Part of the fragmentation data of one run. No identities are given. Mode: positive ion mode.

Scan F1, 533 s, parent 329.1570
m/z 99.0331 ... 100 / 203.0320 ... 63 / 134.9621 ... 49 / 80.9690 ... 42 / 270.9101 ... 38 / 240.0200 ... 31 / 123.0690 ... 27 / 255.1071 ... 25 / 222.2191 ... 23 / 197.1020 ... 21 / 221.0470 ... 19 / 238.9270 ... 15 / 82.9170 ... 13 / 183.0310 ... 13 / 202.0100 ... 12 / 137.0360 ... 12 / 226.0920 ... 11 / 162.9700 ... 11.

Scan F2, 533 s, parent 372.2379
m/z 175.9921 ... 100 / 216.1131 ... 41 / 123.1520 ... 37 / 285.9420 ... 32 / 73.0270 ... 27 / 128.9980 ... 24 / 158.0881 ... 24 / 90.9981 ... 21 / 143.0461 ... 20 / 202.1110 ... 19 / 102.0991 ... 18 / 147.9951 ... 17 / 111.0510 ... 16 / 101.0610 ... 15 / 284.9750 ... 14 / 356.0830 ... 13 / 250.2790 ... 13 / 302.0800 ... 11.

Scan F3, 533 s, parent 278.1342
m/z 204.0040 ... 100 / 222.0630 ... 88 / 206.1411 ... 41 / 57.9690 ... 27 / 236.1730 ... 26 / 202.0201 ... 25 / 123.1090 ... 22 / 81.0180 ... 16 / 218.0160 ... 12 / 171.2091 ... 11 / 142.1550 ... 11 / 158.9980 ... 10 / 209.9971 ... 10 / 161.8010 ... 9 / 56.9880 ... 9 / 260.0881 ... 9 / 115.0220 ... 8 / 59.9820 ... 7.

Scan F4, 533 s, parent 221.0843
m/z 148.9590 ... 100 / 91.0531 ... 42 / 93.0171 ... 22 / 72.9501 ... 18 / 205.1120 ... 17 / 74.9790 ... 9 / 177.0310 ... 8 / 163.0850 ... 7 / 92.0470 ... 5 / 100.0550 ... 5 / 121.0520 ... 5 / 97.0120 ... 5 / 105.0430 ... 5 / 80.9190 ... 5 / 95.1120 ... 5 / 181.0150 ... 4 / 83.0310 ... 4 / 135.1190 ... 4.

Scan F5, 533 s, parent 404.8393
m/z 80.9140 ... 100 / 142.9320 ... 39 / 83.0080 ... 36 / 202.0610 ... 35 / 289.0190 ... 35 / 91.0320 ... 30 / 230.9100 ... 30 / 200.8920 ... 23 / 105.0030 ... 23 / 123.1140 ... 23 / 220.9021 ... 22 / 336.9331 ... 22 / 269.0511 ... 22 / 208.8551 ... 21 / 286.8170 ... 18 / 102.1120 ... 18 / 218.8991 ... 15 / 306.9930 ... 15.

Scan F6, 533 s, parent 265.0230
m/z 80.9730 ... 100 / 144.9771 ... 30 / 98.9590 ... 24 / 158.9921 ... 21 / 222.9580 ... 15 / 123.0950 ... 14 / 135.0330 ... 14 / 82.9501 ... 13 / 205.0311 ... 12 / 202.0660 ... 11 / 56.9250 ... 9 / 223.2770 ... 8 / 116.9210 ... 7 / 222.0170 ... 7 / 163.0230 ... 7 / 90.9010 ... 7 / 143.0371 ... 7 / 95.0770 ... 7.

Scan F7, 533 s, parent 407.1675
m/z 134.9150 ... 100 / 203.0710 ... 91 / 289.0080 ... 59 / 271.1620 ... 53 / 338.9020 ... 49 / 80.9860 ... 47 / 270.8040 ... 43 / 292.9560 ... 43 / 348.9580 ... 40 / 347.0370 ... 30 / 389.0960 ... 26 / 102.0780 ... 25 / 123.0620 ... 25 / 91.0410 ... 25 / 307.1830 ... 23 / 227.0380 ... 23 / 230.9260 ... 23 / 334.9330 ... 21.

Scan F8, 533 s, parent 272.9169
m/z 90.8660 ... 100 / 244.9270 ... 92 / 80.9590 ... 70 / 164.8640 ... 68 / 146.9491 ... 61 / 174.9250 ... 58 / 58.0050 ... 57 / 255.1921 ... 51 / 82.8811 ... 44 / 215.0040 ... 42 / 213.0211 ... 33 / 144.9410 ... 33 / 142.9800 ... 30 / 205.1820 ... 29 / 123.1220 ... 27 / 98.9930 ... 26 / 158.8090 ... 26 / 96.9540 ... 23.

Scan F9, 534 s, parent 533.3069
m/z 533.3140 ... 100 / 239.1320 ... 46 / 224.9691 ... 39 / 221.0430 ... 27 / 123.0470 ... 19 / 149.0181 ... 17 / 299.0980 ... 16 / 166.9771 ... 12 / 382.6900 ... 9 / 202.1290 ... 8 / 227.0371 ... 8 / 295.0850 ... 8 / 197.0371 ... 7 / 281.1091 ... 7 / 81.0201 ... 7 / 475.1960 ... 7 / 254.9951 ... 6 / 90.9411 ... 5.

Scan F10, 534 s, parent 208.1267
m/z 148.0791 ... 100 / 166.0110 ... 62 / 67.0250 ... 30 / 166.9431 ... 12 / 146.1541 ... 6 / 165.0381 ... 6 / 107.0380 ... 4 / 124.0460 ... 4 / 80.9581 ... 4 / 162.0740 ... 3 / 74.0290 ... 3 / 56.9700 ... 3 / 69.9510 ... 2 / 163.9861 ... 2 / 87.9670 ... 2.

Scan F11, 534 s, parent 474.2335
m/z 216.0710 ... 100 / 474.2300 ... 82 / 260.1490 ... 63 / 123.1201 ... 35 / 159.0860 ... 10 / 176.1310 ... 7 / 102.0780 ... 5 / 220.0641 ... 5 / 202.0511 ... 5 / 81.0110 ... 4 / 286.2080 ... 4 / 342.1710 ... 4 / 415.9801 ... 4 / 203.0240 ... 3 / 164.8991 ... 3 / 210.0801 ... 3 / 184.0560 ... 3 / 374.3030 ... 3.

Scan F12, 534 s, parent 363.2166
m/z 90.9420 ... 100 / 158.9630 ... 58 / 148.9880 ... 19 / 227.0210 ... 14 / 121.0550 ... 13 / 57.0141 ... 11 / 327.0651 ... 9 / 123.1601 ... 8 / 202.0891 ... 8 / 269.1581 ... 7 / 251.1490 ... 7 / 80.9580 ... 7 / 297.0840 ... 6 / 267.1320 ... 6 / 309.1620 ... 6 / 143.0591 ... 5 / 97.0290 ... 5 / 134.9501 ... 5.

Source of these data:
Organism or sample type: Homo sapiens
MS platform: Orbitrap Eclipse
Sample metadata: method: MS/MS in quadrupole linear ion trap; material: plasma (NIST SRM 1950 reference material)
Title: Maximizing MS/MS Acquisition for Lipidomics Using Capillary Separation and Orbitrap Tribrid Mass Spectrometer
